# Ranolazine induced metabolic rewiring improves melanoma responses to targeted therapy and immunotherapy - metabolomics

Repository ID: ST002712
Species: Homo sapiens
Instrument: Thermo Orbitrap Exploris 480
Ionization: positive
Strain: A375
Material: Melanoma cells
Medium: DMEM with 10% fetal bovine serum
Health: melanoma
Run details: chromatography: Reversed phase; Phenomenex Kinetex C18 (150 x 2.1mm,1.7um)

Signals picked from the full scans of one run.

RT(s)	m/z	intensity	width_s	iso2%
163	108.068	8.8e4	1	-
163	120.056	7.2e4	5	-
163	100.059	6.0e4	5	-
163	141.066	4.2e4	7	-
163	387.311	4.4e4	1	-
163	227.411	6.7e4	3	-
164	167.093	1.2e5	5	-
164	117.066	8.3e4	4	-
164	297.240	7.8e4	2	-
164	96.068	1.5e5	2	-
164	100.063	1.1e5	5	-
164	99.014	4.7e4	1	-
165	167.129	2.0e5	2	-
165	140.118	1.2e5	2	-
165	284.295	1.2e5	3	-
165	352.321	1.2e5	2	-
165	194.140	1.2e5	2	-
165	90.977	1.1e5	17	-
165	177.113	9.1e4	3	-
165	179.129	8.5e4	2	-
165	192.124	8.4e4	1	-
165	427.246	8.3e4	1	-
165	374.303	7.5e4	2	-
165	115.050	7.4e4	2	-
165	99.014	6.2e4	3	-
165	229.141	5.7e4	17	-
165	128.118	8.1e5	2	-
165	126.103	6.1e5	2	-
165	111.092	6.0e5	2	-
165	110.071	5.6e5	2	-
165	112.087	4.4e5	2	-
165	153.113	3.9e5	2	-
165	113.107	2.7e5	2	-
165	247.167	2.4e5	17	-
165	99.092	2.4e5	2	-
165	155.129	2.1e5	2	-
165	69.045	2.1e5	36	-
165	165.113	1.9e5	2	-
165	102.128	1.8e5	26	-
165	151.098	1.8e5	2	-
165	70.065	1.7e5	3	-
165	131.082	1.5e5	2	-
165	152.118	1.4e5	2	-
165	227.408	1.3e5	6	-
165	169.145	1.2e5	2	-
165	129.066	1.2e5	2	-
165	101.107	1.1e5	2	-
165	154.134	1.1e5	1	-
165	408.257	1.0e5	12	-
165	90.008	9.7e4	3	-
165	125.107	8.7e4	2	-
165	115.123	7.0e4	17	-
165	166.134	6.1e4	4	-
165	614.484	5.9e4	2	-
165	208.156	5.5e4	2	-
165	785.086	4.9e4	2	-
165	150.128	4.8e4	23	-
165	193.145	4.4e4	4	-
165	146.980	3.9e5	3	-
165	112.112	7.1e4	32	-
166	570.458	1.1e5	4	-
166	575.413	4.3e4	2	-
167	526.431	3.5e5	3	-
167	74.096	2.9e5	8	-
167	482.405	6.9e5	3	4
167	487.361	2.7e5	3	-
167	161.082	1.8e5	2	-
167	175.098	8.8e4	2	-
167	108.056	6.7e4	5	-
167	152.082	6.7e4	3	-
167	134.071	5.1e4	7	-
167	441.189	5.4e4	6	-
168	443.334	8.3e5	3	-
168	331.284	3.8e5	2	-
168	377.326	2.3e5	3	-
168	195.123	8.9e4	6	-
168	572.894	8.7e4	2	-
168	531.387	8.5e4	3	-
168	668.452	6.3e4	4	-
168	189.113	5.0e4	2	-
168	376.319	4.8e4	2	-
168	714.214	4.3e4	8	-
168	670.468	4.1e4	3	-
168	128.118	8.2e5	2	-
168	399.308	7.6e5	3	-
168	234.132	6.6e5	2	-
168	126.103	6.5e5	1	-
168	123.079	6.3e5	4	-
168	647.392	6.2e5	2	10
168	97.076	6.2e5	1	-
168	163.098	5.2e5	1	-
168	111.092	5.2e5	1	-
168	110.071	5.1e5	1	-
168	101.071	4.4e5	1	-
168	112.087	3.4e5	2	-
168	153.113	3.3e5	1	-
168	254.645	3.0e5	2	-
168	122.071	2.8e5	3	-
168	95.061	2.7e5	2	-
168	313.274	2.5e5	2	-
168	136.087	2.0e5	4	-
168	188.000	1.7e5	2	-
168	138.103	1.7e5	1	-
168	358.244	1.7e5	1	-
168	125.090	1.7e5	2	-
168	131.082	1.4e5	2	-
168	149.082	1.4e5	2	-
168	125.071	1.3e5	2	-
168	76.039	1.2e5	3	-
168	85.040	1.2e5	5	-
168	129.066	1.2e5	4	-
168	72.044	1.1e5	2	-
168	84.064	1.0e5	2	-
168	663.366	1.0e5	2	-
168	109.076	1.0e5	1	-
168	101.107	9.9e4	2	-
168	82.053	9.8e4	3	-
168	169.145	9.2e4	2	-
168	235.132	8.9e4	2	-
168	100.039	8.9e4	5	-
168	119.086	8.2e4	5	-
168	239.237	8.2e4	2	-
168	213.619	8.1e4	2	-
168	705.456	8.0e4	3	-
168	685.436	8.0e4	2	-
168	117.066	7.1e4	5	-
168	103.087	6.6e4	4	-
168	120.056	6.6e4	6	-
168	255.645	6.3e4	2	-
168	233.134	6.1e4	1	-
168	326.305	5.5e4	2	-
168	194.115	5.5e4	15	-
168	585.902	5.0e4	1	-
168	149.095	4.9e4	7	-
168	141.066	4.7e4	5	-
168	642.437	4.6e5	3	13
168	70.065	2.9e5	1	-
168	395.356	2.6e5	4	-
168	96.068	2.2e5	2	-
168	98.071	2.1e5	5	-
168	101.035	2.0e5	4	-
168	86.079	1.5e5	4	-
168	100.063	1.3e5	4	-
168	96.056	1.3e5	5	-
168	107.061	1.2e5	2	-
168	115.050	1.1e5	3	-
168	138.066	9.1e4	5	-
168	121.064	8.3e4	5	-
168	142.097	7.9e4	3	-
168	154.097	7.0e4	3	-
168	425.287	6.9e4	2	-
168	68.049	6.7e4	4	-
168	71.060	4.8e4	5	-
168	355.282	5.2e5	4	-
168	563.298	6.4e4	1	-
168	145.986	4.4e4	32	-
169	704.452	1.6e5	4	-
169	420.332	5.4e4	2	-
169	558.343	5.0e4	1	-
169	311.256	6.6e4	3	-
169	164.101	4.3e4	7	-
169	421.352	4.3e4	3	-
169	356.285	1.0e5	4	-
169	111.522	9.0e4	3	-
170	111.092	6.1e5	3	-
170	110.071	5.3e5	3	-
170	153.113	4.0e5	3	-
170	167.129	2.1e5	1	-
170	155.129	2.0e5	3	-
170	72.081	1.6e5	2	-
170	125.107	1.4e5	4	-
170	152.118	1.2e5	3	-
170	351.330	1.1e5	4	-
170	150.103	9.4e4	1	-
170	175.098	8.8e4	4	-
170	181.145	8.6e4	3	-
170	196.156	7.4e4	2	-
170	166.134	5.9e4	1	-
170	88.095	4.7e4	4	-
170	193.145	4.1e4	3	-
170	88.112	6.7e4	24	-
170	333.300	1.1e5	4	-
170	111.020	6.4e5	2	-
170	97.076	5.7e5	3	-
170	350.327	5.2e5	4	-
170	114.103	1.3e5	3	-
170	109.076	1.0e5	3	-
171	450.379	4.0e5	2	-
171	371.101	3.3e5	2	14
171	559.131	3.2e5	2	24
171	537.150	1.1e5	1	27
171	519.139	7.2e4	2	-
171	183.988	4.1e4	2	-
171	227.410	1.1e5	4	-
171	179.129	1.1e5	2	-
171	455.334	8.7e4	2	-
171	142.134	7.8e4	4	-
171	740.557	6.4e4	2	-
171	798.542	6.4e4	2	-
171	285.335	5.2e4	2	-
